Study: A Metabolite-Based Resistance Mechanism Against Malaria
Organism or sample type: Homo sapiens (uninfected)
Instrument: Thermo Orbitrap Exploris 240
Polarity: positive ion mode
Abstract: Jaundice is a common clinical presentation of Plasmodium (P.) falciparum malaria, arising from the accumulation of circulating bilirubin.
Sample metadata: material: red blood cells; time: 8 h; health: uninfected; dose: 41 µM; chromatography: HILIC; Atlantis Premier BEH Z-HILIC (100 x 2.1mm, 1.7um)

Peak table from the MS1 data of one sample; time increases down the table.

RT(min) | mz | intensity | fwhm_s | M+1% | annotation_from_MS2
0.87 | 251.185 | 5.7e6 | 4 | 13 |
0.87 | 196.096 | 9.7e5 | 4 | - | C10H14NO3+
0.89 | 426.357 | 3.2e7 | 4 | 27 | C25H48NO4+
0.89 | 428.372 | 1.1e7 | 5 | 26 |
0.89 | 256.118 | 4.8e6 | 4 | - | C12H18NO5+
0.89 | 315.133 | 4.7e6 | 6 | 17 | C17H19N2O4+
0.89 | 414.357 | 2.9e6 | 5 | 26 | CAR 17:0, C24H47NO4 [M+H]+
0.89 | 224.091 | 1.2e6 | 4 | - | C11H14NO4+
0.89 | 450.357 | 1.1e6 | 5 | 26 | C27H48NO4+
0.89 | 448.341 | 1.0e6 | 5 | 35 | C27H46NO4+
0.89 | 317.113 | 7.3e5 | 4 | - |
0.90 | 400.341 | 4.0e7 | 5 | 25 | C23H46NO4+
0.90 | 424.341 | 8.0e6 | 5 | 25 | C25H46NO4+
0.90 | 372.310 | 3.3e6 | 4 | 24 |
0.90 | 333.144 | 3.1e6 | 5 | 15 | C17H21N2O5+
0.90 | 398.326 | 2.9e6 | 4 | 27 | CAR 16:1, C23H43NO4 [M+H]+
0.90 | 386.326 | 2.4e6 | 4 | 23 | CAR 15:0, C22H43NO4 [M+H]+
0.90 | 301.118 | 1.7e6 | 4 | 15 | C16H17N2O4+
0.90 | 422.326 | 1.0e6 | 4 | - | C25H44NO4+
0.90 | 237.169 | 9.0e5 | 4 | - | C11H25O5+
0.90 | 412.341 | 8.0e5 | 5 | 25 | CAR 17:1, C24H45NO4 [M+H]+
0.90 | 314.217 | 7.5e5 | 3 | - | C13H32NO7+
0.90 | 393.165 | 6.3e5 | 5 | - |
0.90 | 268.175 | 6.0e5 | 4 | - |
0.90 | 214.253 | 5.9e5 | 5 | - |
0.92 | 318.300 | 1.5e7 | 4 | 18 |
0.92 | 274.274 | 1.3e7 | 3 | 17 |
0.92 | 300.201 | 7.1e6 | 3 | 13 | C12H26O7 [M+NH4]+
0.92 | 362.326 | 4.7e6 | 4 | 22 | C20H44NO4+
0.92 | 361.139 | 2.5e6 | 5 | 19 | C18H21N2O6+
0.92 | 615.178 | 2.5e6 | 4 | 39 |
0.92 | 344.227 | 2.3e6 | 3 | - | C14H30O8 [M+NH4]+
0.92 | 283.175 | 2.3e6 | 5 | - |
0.92 | 406.352 | 1.6e6 | 4 | - |
0.92 | 209.138 | 1.5e6 | 3 | - |
0.92 | 319.128 | 1.5e6 | 4 | - |
0.92 | 172.206 | 1.4e6 | 3 | - |
0.92 | 388.253 | 1.3e6 | 3 | - |
0.92 | 198.076 | 1.3e6 | 3 | - |
0.92 | 476.306 | 1.0e6 | 3 | - |
0.92 | 432.280 | 9.8e5 | 3 | - |
0.92 | 230.247 | 9.4e5 | 4 | - |
0.92 | 226.107 | 6.9e5 | 4 | - |
0.92 | 284.206 | 6.8e5 | 5 | - |
0.92 | 258.097 | 5.8e5 | 4 | - |
0.93 | 195.122 | 2.5e7 | 4 | 9 |
0.93 | 239.149 | 1.2e7 | 3 | 10 |
0.93 | 256.175 | 4.6e6 | 3 | - |
0.93 | 131.162 | 2.1e6 | 5 | - |
0.93 | 114.091 | 1.9e6 | 7 | 5 |
0.93 | 212.149 | 1.6e6 | 3 | - |
0.93 | 233.078 | 1.1e6 | 4 | - |
0.93 | 246.170 | 7.3e5 | 3 | - |
0.95 | 217.104 | 1.6e6 | 5 | - |
0.95 | 111.091 | 1.2e6 | 14 | - | C6H11N2+
0.95 | 184.985 | 7.1e5 | 7 | - |
0.97 | 194.117 | 7.0e5 | 7 | - |
1.03 | 240.180 | 1.4e6 | 13 | 11 |
1.04 | 79.021 | 9.8e5 | 3 | - |
1.07 | 74.096 | 3.8e6 | 4 | 5 |
1.11 | 74.096 | 4.1e6 | 4 | 5 |
1.12 | 79.021 | 5.8e6 | 3 | - |
1.14 | 79.021 | 8.3e6 | 4 | - |
1.14 | 151.096 | 7.1e5 | 15 | 5 |
1.15 | 123.055 | 1.1e6 | 4 | 6 | Nicotinamide, C6H6N2O [M+H]+
1.15 | 97.039 | 8.8e5 | 4 | - |
1.17 | 79.021 | 2.4e7 | 5 | - |
1.18 | 81.017 | 1.0e6 | 20 | - |
1.21 | 74.096 | 4.6e6 | 4 | - |
1.26 | 79.021 | 2.1e7 | 10 | - |
1.26 | 74.096 | 5.5e6 | 15 | - |
1.32 | 74.096 | 5.6e6 | 5 | - |
1.34 | 74.096 | 5.3e6 | 4 | 5 |
1.40 | 79.021 | 1.9e7 | 7 | - |
1.40 | 332.331 | 4.4e6 | 299 | 24 | C23H42N [M]+
1.40 | 304.299 | 1.9e6 | 334 | 20 | C21H38N [M]+
1.41 | 426.357 | 6.5e6 | 4 | 27 |
1.41 | 428.373 | 2.4e6 | 4 | 28 |
1.41 | 361.139 | 1.1e6 | 4 | 19 |
1.41 | 300.201 | 9.1e5 | 6 | 12 |
1.41 | 414.357 | 6.1e5 | 3 | 23 | CAR 17:0, C24H47NO4 [M+H]+
1.43 | 400.341 | 9.7e6 | 3 | 25 | C23H46NO4+
1.43 | 239.149 | 3.3e6 | 5 | 11 | C10H23O6+
1.43 | 424.341 | 1.7e6 | 3 | 24 | C25H46NO4+
1.43 | 258.097 | 1.5e6 | 4 | - | C11H16NO6+
1.43 | 284.206 | 1.3e6 | 5 | 10 |
1.43 | 256.175 | 1.2e6 | 5 | 11 |
1.43 | 372.310 | 1.2e6 | 5 | - |
1.43 | 386.326 | 7.1e5 | 4 | - | C22H44NO4+
1.43 | 398.326 | 6.9e5 | 3 | - |
1.44 | 274.274 | 7.1e5 | 4 | 23 |
1.46 | 195.122 | 1.0e7 | 5 | 5 |
1.46 | 240.180 | 5.4e6 | 5 | 10 |
1.46 | 212.149 | 6.3e5 | 5 | 8 |
1.49 | 79.021 | 2.6e7 | 8 | - |
1.51 | 74.096 | 4.6e6 | 6 | - |
1.51 | 68.464 | 8.5e5 | 3 | - |
1.52 | 81.017 | 1.3e6 | 5 | - |
1.54 | 79.021 | 2.9e7 | 6 | - |
1.54 | 707.238 | 1.1e6 | 6 | 46 |
1.55 | 616.175 | 6.3e7 | 10 | 40 |
1.55 | 614.180 | 3.8e6 | 10 | 39 |
1.55 | 657.202 | 1.4e6 | 11 | 44 |
1.55 | 684.163 | 1.1e6 | 19 | 39 |
1.55 | 700.136 | 9.3e5 | 8 | 36 |
1.57 | 79.021 | 2.2e8 | 4 | 0 |
1.57 | 694.189 | 1.3e7 | 4 | 42 |
1.57 | 361.139 | 8.0e6 | 3 | 21 |
1.57 | 80.024 | 4.5e6 | 5 | 9 |
1.57 | 123.055 | 3.8e6 | 3 | - | C6H7N2O+
1.57 | 68.464 | 2.7e6 | 12 | - |
1.57 | 157.035 | 2.3e6 | 3 | - |
1.57 | 97.039 | 2.0e6 | 3 | - | C4H5N2O+
1.57 | 80.020 | 1.7e6 | 4 | - |
1.57 | 151.096 | 1.5e6 | 4 | - |
1.57 | 260.185 | 1.2e6 | 4 | - |
1.57 | 201.138 | 1.2e6 | 4 | - |
1.57 | 692.194 | 8.2e5 | 4 | 42 |
1.57 | 61.010 | 6.9e5 | 4 | - |
1.58 | 79.021 | 1.3e8 | 5 | 0 |
1.58 | 496.339 | 7.9e6 | 4 | 25 | LPC 16:0, C24H50NO7P [M+H]+
1.58 | 524.370 | 4.9e6 | 4 | 23 | LPC 18:0, C26H54NO7P [M+H]+
1.58 | 529.398 | 1.7e6 | 4 | - |
1.58 | 522.354 | 1.4e6 | 4 | - | LPC 18:1, C26H52NO7P [M+H]+
1.58 | 60.044 | 1.3e6 | 4 | - |
1.65 | 80.024 | 7.2e5 | 7 | - |
1.68 | 139.050 | 1.1e6 | 4 | 7 |
1.69 | 79.021 | 2.2e7 | 6 | - |
1.74 | 220.118 | 9.3e5 | 9 | 11 | C9H18NO5+
1.77 | 168.065 | 5.8e6 | 6 | 10 | C8H10NO3+
1.85 | 79.021 | 1.1e7 | 15 | - |
1.88 | 168.065 | 7.7e6 | 10 | 9 | C8H10NO3+
1.88 | 150.055 | 1.7e6 | 15 | 9 | C8H8NO2+
1.94 | 246.170 | 1.5e6 | 13 | - |
1.94 | 74.096 | 1.3e6 | 20 | - |
1.95 | 180.081 | 1.1e6 | 9 | 5 |
1.95 | 176.074 | 9.9e5 | 10 | 8 | C7H14NO2S+
2.00 | 74.096 | 1.3e6 | 6 | - |
2.00 | 258.169 | 1.2e6 | 8 | 14 | C13H24NO4+
2.01 | 79.021 | 5.0e6 | 5 | - |
2.06 | 79.021 | 4.5e6 | 3 | - |
2.09 | 74.096 | 1.3e6 | 5 | - |
2.11 | 79.021 | 3.9e6 | 13 | - |
2.12 | 302.196 | 1.7e6 | 9 | 16 |
2.17 | 170.081 | 3.4e6 | 5 | - | C8H12NO3+
2.28 | 170.081 | 5.3e6 | 14 | 9 | C8H12NO3+
2.40 | 118.122 | 8.4e5 | 6 | - | N,N-Diethylethanolamine, C6H15NO [M+H]+
2.43 | 74.096 | 2.2e6 | 4 | - |
2.43 | 232.154 | 1.9e6 | 18 | 12 | CAR 4:0, C11H21NO4 [M+H]+
2.46 | 74.096 | 2.3e6 | 4 | - |
2.48 | 137.046 | 5.0e6 | 4 | - |
2.48 | 118.122 | 2.0e6 | 5 | - | N,N-Diethylethanolamine, C6H15NO [M+H]+
2.56 | 118.122 | 3.7e6 | 7 | 7 | N,N-Diethylethanolamine, C6H15NO [M+H]+
2.56 | 138.049 | 2.2e6 | 7 | - |
2.57 | 138.043 | 6.1e5 | 5 | - |
2.60 | 137.046 | 4.5e7 | 4 | 0 |
2.60 | 175.001 | 3.9e6 | 16 | - |
2.60 | 295.066 | 1.7e6 | 14 | 11 |
2.62 | 159.027 | 4.0e6 | 16 | 6 |
2.62 | 118.122 | 3.8e6 | 4 | 7 | N,N-Diethylethanolamine, C6H15NO [M+H]+
2.63 | 138.043 | 6.9e5 | 9 | 6 |
2.65 | 137.046 | 4.6e7 | 4 | 0 |
2.65 | 273.084 | 2.6e6 | 11 | 11 |
2.65 | 138.049 | 2.5e6 | 11 | 2 |
2.65 | 60.044 | 9.5e5 | 68 | - |
2.67 | 118.122 | 3.2e6 | 6 | - | N,N-Diethylethanolamine, C6H15NO [M+H]+
2.67 | 181.083 | 8.1e5 | 17 | - |
2.67 | 355.063 | 5.9e5 | 11 | 22 |
2.70 | 182.103 | 9.9e5 | 18 | 8 |
2.71 | 134.117 | 2.5e6 | 11 | 6 | C6H16NO2+
2.77 | 74.096 | 1.5e6 | 12 | - |
3.01 | 74.096 | 1.5e6 | 9 | - |
3.02 | 202.180 | 2.9e6 | 17 | 12 | 4-Hydroxy-1-(2-hydroxyethyl)-2,2,6,6-tetramethylpiperidine, C11H23NO2 [M+H]+
3.08 | 247.144 | 4.2e7 | 17 | 15 | Hypaphorine, C14H18N2O2 [M+H]+
3.08 | 188.070 | 4.3e6 | 16 | 12 |
3.10 | 263.139 | 1.4e6 | 32 | 16 | C14H19N2O3+
3.12 | 74.096 | 1.6e6 | 6 | - |
3.15 | 60.044 | 8.9e5 | 25 | - |
3.18 | 74.096 | 1.7e6 | 8 | - |
3.22 | 114.066 | 1.5e6 | 7 | - |
3.27 | 218.138 | 3.3e7 | 24 | 11 |
3.27 | 79.021 | 9.0e5 | 24 | - |
3.32 | 114.066 | 1.7e6 | 6 | - |
3.38 | 104.107 | 6.2e5 | 3 | - |
3.41 | 74.096 | 1.7e6 | 10 | - |
3.46 | 74.096 | 1.7e6 | 6 | - |
3.49 | 104.107 | 2.7e7 | 4 | 7 | C5H14NO [M]+
3.50 | 60.044 | 8.4e5 | 18 | - |
3.53 | 104.107 | 5.0e7 | 4 | - | C5H14NO [M]+
3.53 | 74.096 | 1.4e6 | 6 | - |
3.58 | 104.107 | 7.7e7 | 3 | 6 | C5H14NO [M]+
3.59 | 104.107 | 8.4e7 | 6 | 5 | C5H14NO [M]+
3.59 | 74.096 | 1.3e6 | 10 | - |
3.62 | 105.110 | 5.0e6 | 4 | - |
3.62 | 148.114 | 7.2e5 | 16 | - |
3.70 | 104.107 | 1.1e8 | 10 | 6 | C5H14NO [M]+
3.78 | 104.107 | 9.6e7 | 7 | 0 | C5H14NO [M]+
3.78 | 60.044 | 8.8e5 | 15 | - |
3.81 | 148.114 | 6.1e5 | 7 | 8 |
3.83 | 74.096 | 1.4e6 | 9 | - |
3.92 | 74.096 | 1.6e6 | 12 | - |
4.01 | 76.076 | 8.9e5 | 3 | - |
4.06 | 76.075 | 3.9e6 | 3 | - |
4.06 | 74.096 | 1.5e6 | 14 | - |
4.09 | 76.076 | 4.7e6 | 4 | - |
4.09 | 60.044 | 7.4e5 | 31 | - |
4.12 | 76.075 | 6.3e6 | 4 | - |
4.20 | 186.149 | 8.4e5 | 34 | 11 | C10H20NO2+
4.21 | 76.075 | 1.1e7 | 6 | - |
4.26 | 160.133 | 1.3e7 | 28 | 9 | C8H18NO2+
4.26 | 76.076 | 1.2e7 | 3 | 3 |
4.26 | 151.144 | 1.3e6 | 14 | 6 | C6H19N2O2+
4.27 | 76.076 | 1.2e7 | 3 | 4 |
4.30 | 76.076 | 1.0e7 | 4 | 0 |
4.34 | 76.076 | 9.8e6 | 7 | 0 |
4.37 | 74.096 | 1.2e6 | 5 | - |
4.41 | 90.091 | 9.0e5 | 7 | - | C4H12NO+
4.46 | 60.044 | 5.8e5 | 15 | - |
4.55 | 90.091 | 1.2e6 | 13 | 4 | C4H12NO+
4.69 | 246.090 | 7.1e5 | 21 | 11 | C9H16N3O3S+
4.75 | 190.012 | 6.3e5 | 5 | - |
4.78 | 139.119 | 9.0e5 | 6 | - |
4.78 | 86.096 | 7.7e5 | 6 | - | C5H12N+
4.80 | 132.102 | 5.6e6 | 5 | 7 |
4.81 | 74.096 | 8.8e5 | 11 | - |
4.83 | 132.102 | 9.9e6 | 4 | 4 |
4.84 | 190.012 | 1.2e6 | 9 | - |
4.86 | 120.081 | 2.2e6 | 10 | 10 | C8H10N+
4.87 | 106.086 | 1.2e6 | 6 | - | C4H12NO2+
4.87 | 152.056 | 6.0e5 | 14 | - | C5H6N5O+
4.89 | 166.086 | 1.9e7 | 17 | 11 | C9H12NO2+
4.90 | 172.106 | 1.3e7 | 17 | 3 |
4.94 | 126.101 | 1.3e6 | 18 | - |
4.97 | 106.086 | 1.7e6 | 8 | 6 | C4H12NO2+
5.03 | 132.102 | 3.8e7 | 14 | - |
5.03 | 206.127 | 1.1e6 | 16 | - |
5.03 | 204.116 | 1.0e6 | 18 | - |
5.04 | 86.096 | 4.0e6 | 11 | - | C5H12N+
5.06 | 139.119 | 5.8e6 | 11 | - |
5.07 | 204.117 | 1.2e6 | 15 | - |
5.09 | 74.096 | 8.0e5 | 17 | - |
5.10 | 204.127 | 2.9e6 | 9 | - |
5.10 | 132.103 | 8.0e5 | 7 | - |
5.10 | 204.114 | 6.9e5 | 5 | - |
5.12 | 204.117 | 1.3e6 | 15 | - |
5.13 | 132.102 | 4.3e7 | 11 | 6 |
5.13 | 86.096 | 5.4e6 | 5 | 5 | C5H12N+
5.15 | 204.123 | 1.4e8 | 25 | 0 | C9H18NO4+
5.15 | 205.126 | 1.4e7 | 29 | 8 |
5.15 | 139.119 | 7.4e6 | 8 | - |
5.15 | 200.128 | 1.1e6 | 6 | 13 | C10H18NO3+
5.15 | 92.110 | 8.3e5 | 12 | - |
5.19 | 204.129 | 1.1e6 | 12 | 11 |
5.21 | 204.118 | 1.0e6 | 9 | - |
5.26 | 172.133 | 1.4e6 | 14 | 10 | C9H18NO2+
5.27 | 74.096 | 9.2e5 | 15 | - |
5.30 | 262.164 | 3.1e6 | 24 | 13 | CAR 5:0;O, C12H23NO5 [M+H]+
5.30 | 200.128 | 1.0e6 | 18 | - | C10H18NO3+
5.32 | 144.102 | 3.9e6 | 4 | - |
5.35 | 86.096 | 1.9e6 | 6 | - | C5H12N+
5.38 | 144.102 | 2.4e7 | 4 | - |
5.38 | 132.102 | 1.7e7 | 7 | - |
5.41 | 292.132 | 2.2e6 | 13 | 12 |
5.46 | 182.057 | 6.6e5 | 6 | - |
5.47 | 144.102 | 6.2e7 | 5 | 8 |
5.49 | 139.119 | 4.6e6 | 9 | - |
5.49 | 86.096 | 4.3e6 | 8 | - | C5H12N+
5.52 | 132.102 | 3.4e7 | 8 | - |
5.53 | 86.096 | 5.2e6 | 13 | - | C5H12N+
5.56 | 132.104 | 8.4e5 | 5 | 8 |
5.58 | 139.119 | 6.9e6 | 6 | - |
5.58 | 92.110 | 8.7e5 | 12 | - |
5.59 | 132.102 | 4.2e7 | 9 | 7 | C6H14NO2+
5.59 | 86.096 | 6.4e6 | 6 | 5 | C5H12N+
5.59 | 202.155 | 1.8e6 | 21 | - | C9H20N3O2+
5.59 | 188.139 | 7.1e5 | 13 | - |
5.61 | 221.092 | 1.0e6 | 12 | 12 |
5.64 | 265.111 | 3.8e6 | 25 | 12 | Thiamine, C12H17N4OS [M]+
5.66 | 287.196 | 3.0e6 | 13 | 16 |
5.67 | 144.102 | 1.1e8 | 9 | 7 |
5.67 | 276.101 | 7.8e5 | 22 | - | C10H18N3O4S+
5.69 | 182.057 | 1.7e6 | 17 | 8 |
5.69 | 133.105 | 1.3e6 | 4 | - |
5.72 | 144.105 | 7.8e5 | 6 | - |
5.73 | 188.139 | 8.7e5 | 7 | 9 |
5.75 | 144.102 | 1.1e8 | 6 | - |
5.75 | 118.086 | 2.0e6 | 3 | 10 |
5.81 | 176.128 | 1.1e7 | 13 | 9 | C8H18NO3+
5.86 | 118.086 | 5.9e7 | 6 | - |
5.86 | 205.097 | 3.2e6 | 10 | 11 | Tryptophan, C11H12N2O2 [M+H]+
5.87 | 74.096 | 1.1e6 | 11 | - |
5.89 | 188.070 | 1.8e6 | 12 | 12 |
5.90 | 119.089 | 4.4e6 | 6 | - |
5.90 | 241.154 | 1.9e6 | 7 | - | C12H21N2O3+
5.90 | 186.112 | 1.3e6 | 11 | 11 | C9H16NO3+
5.92 | 303.191 | 1.2e6 | 10 | 15 | C14H27N2O5+
5.95 | 156.042 | 9.7e5 | 7 | - |
5.98 | 74.096 | 1.2e6 | 6 | - |
6.00 | 229.154 | 6.4e6 | 29 | 11 | C11H21N2O3+
6.03 | 118.083 | 1.0e6 | 12 | - |
6.06 | 118.086 | 1.3e8 | 9 | 5 |
6.06 | 235.165 | 4.2e6 | 13 | 9 |
6.06 | 184.133 | 3.0e6 | 13 | 10 |
6.06 | 176.139 | 2.4e6 | 18 | - |
6.06 | 156.042 | 1.0e6 | 11 | - |
6.07 | 162.123 | 1.2e6 | 6 | 7 |
6.12 | 118.086 | 9.8e7 | 5 | - |
6.12 | 177.134 | 2.2e6 | 4 | - |
6.13 | 111.091 | 8.2e5 | 4 | - | C6H11N2+
6.15 | 177.134 | 3.6e6 | 6 | 6 |
6.16 | 60.055 | 8.2e5 | 5 | - |
6.16 | 111.091 | 7.7e5 | 7 | - | C6H11N2+
6.18 | 188.128 | 2.6e7 | 10 | 10 | C9H18NO3+
6.18 | 179.004 | 3.9e6 | 10 | 6 |
6.18 | 74.096 | 1.8e6 | 10 | - |
6.21 | 60.055 | 1.1e6 | 10 | - |
6.21 | 132.102 | 7.7e5 | 17 | - | C6H14NO2+
6.23 | 111.091 | 8.7e5 | 6 | - | C6H11N2+
6.26 | 150.058 | 4.4e6 | 12 | 5 | Methionine, C5H11NO2S [M+H]+
6.26 | 156.072 | 2.6e6 | 12 | - |
6.26 | 248.149 | 2.3e6 | 8 | 11 | CAR 4:0;O, C11H21NO5 [M+H]+
6.26 | 146.165 | 8.3e5 | 10 | 8 | spermidine, C7H19N3 [M+H]+
6.27 | 146.117 | 2.7e6 | 3 | 13 | C7H16NO2+
6.27 | 74.096 | 2.2e6 | 6 | 4 |
6.29 | 176.128 | 1.6e7 | 7 | 9 | C8H18NO3+
6.33 | 138.055 | 1.9e6 | 12 | 8 | C7H8NO2+
6.36 | 146.117 | 3.7e7 | 5 | - | C7H16NO2+
6.36 | 111.091 | 1.1e6 | 8 | - | C6H11N2+
6.41 | 146.117 | 4.4e7 | 6 | 0 | C7H16NO2+
6.41 | 147.121 | 3.3e6 | 11 | 3 |
6.43 | 74.096 | 3.3e6 | 6 | - |
6.44 | 118.086 | 1.8e6 | 7 | - |
6.44 | 111.091 | 1.2e6 | 4 | - | C6H11N2+
6.47 | 223.031 | 7.0e5 | 10 | 7 |
6.50 | 74.096 | 3.6e6 | 4 | - |
6.53 | 111.091 | 1.2e6 | 9 | - | C6H11N2+
6.56 | 74.096 | 3.8e6 | 6 | - |
6.56 | 186.112 | 6.7e5 | 9 | 10 | C9H16NO3+
6.61 | 118.086 | 1.3e6 | 4 | - |
6.61 | 111.091 | 1.3e6 | 6 | - | C6H11N2+
6.67 | 74.096 | 4.5e6 | 9 | - |
6.72 | 241.154 | 1.3e7 | 81 | 13 | C12H21N2O3+
6.72 | 176.128 | 1.2e7 | 7 | 9 | C8H18NO3+
6.72 | 118.086 | 2.3e6 | 3 | - |
6.72 | 111.091 | 1.3e6 | 6 | - | C6H11N2+
6.72 | 278.116 | 5.8e5 | 9 | 10 |
6.76 | 123.103 | 1.5e6 | 5 | - |
6.76 | 72.081 | 1.4e6 | 7 | - |
6.80 | 118.086 | 5.6e6 | 6 | - |
6.80 | 272.106 | 1.7e6 | 13 | - | C11H18N3O3S+
6.84 | 123.103 | 3.0e6 | 5 | 1 |
6.89 | 123.103 | 3.6e6 | 5 | 0 |
6.89 | 72.081 | 2.4e6 | 7 | 5 |
6.89 | 76.094 | 7.3e5 | 9 | - |
6.89 | 119.089 | 6.1e5 | 10 | - |
6.90 | 118.086 | 1.1e7 | 10 | 0 |
6.90 | 198.052 | 6.5e5 | 9 | 8 |
6.92 | 244.111 | 1.5e6 | 17 | 10 |
6.93 | 160.097 | 2.0e7 | 12 | 0 |
6.93 | 161.100 | 1.6e6 | 12 | 4 |
6.95 | 116.070 | 9.0e5 | 4 | - |
6.96 | 176.128 | 8.8e5 | 7 | - | C8H18NO3+
6.98 | 74.096 | 6.0e6 | 8 | 5 |
6.99 | 203.139 | 2.6e7 | 6 | 0 |
6.99 | 204.142 | 2.5e6 | 6 | 4 |
6.99 | 121.087 | 2.0e6 | 4 | - |
6.99 | 162.112 | 6.4e5 | 8 | - |
7.06 | 116.070 | 2.8e7 | 6 | - |
7.07 | 174.112 | 1.5e7 | 10 | 0 | C8H16NO3+
7.07 | 175.115 | 1.4e6 | 10 | 4 |
7.09 | 121.087 | 1.1e7 | 9 | - |
7.09 | 200.128 | 8.5e5 | 13 | 10 | C10H18NO3+
7.10 | 74.078 | 6.1e5 | 6 | - |
7.12 | 116.070 | 3.1e7 | 6 | 0 |
7.12 | 70.065 | 1.9e6 | 7 | 4 |
7.12 | 117.074 | 1.8e6 | 7 | 2 |
7.13 | 146.165 | 6.6e5 | 11 | - | spermidine, C7H19N3 [M+H]+
7.18 | 203.223 | 6.9e5 | 12 | - | Spermine, C10H26N4 [M+H]+
7.19 | 74.096 | 7.2e6 | 9 | 4 |
7.19 | 111.091 | 1.5e6 | 7 | - | C6H11N2+
7.27 | 146.117 | 8.8e5 | 7 | 8 | C7H16NO2+
7.27 | 118.086 | 8.2e5 | 12 | - |
7.32 | 86.908 | 7.5e5 | 3 | - |
7.33 | 74.096 | 7.3e6 | 4 | - |
7.33 | 84.911 | 3.0e6 | 4 | - |
7.36 | 84.911 | 6.4e6 | 5 | - |
7.36 | 144.102 | 1.2e6 | 6 | 8 | C7H14NO2+
7.41 | 111.091 | 1.4e6 | 5 | - | C6H11N2+
7.43 | 74.096 | 8.6e6 | 10 | 4 |
7.43 | 84.911 | 6.3e6 | 5 | - |
7.43 | 86.908 | 2.6e6 | 7 | - |
7.44 | 203.223 | 1.1e6 | 9 | 13 | Spermine, C10H26N4 [M+H]+
7.44 | 146.165 | 8.0e5 | 13 | 9 | spermidine, C7H19N3 [M+H]+
7.46 | 84.911 | 5.3e6 | 4 | - |
7.46 | 200.068 | 4.2e6 | 3 | 23 |
7.47 | 162.112 | 1.0e8 | 5 | 8 | C7H16NO3+
7.47 | 229.154 | 1.9e7 | 5 | 12 |
7.47 | 103.039 | 1.2e6 | 5 | 4 |
7.49 | 200.068 | 1.2e7 | 4 | 8 |
7.49 | 267.110 | 7.0e5 | 5 | 13 |
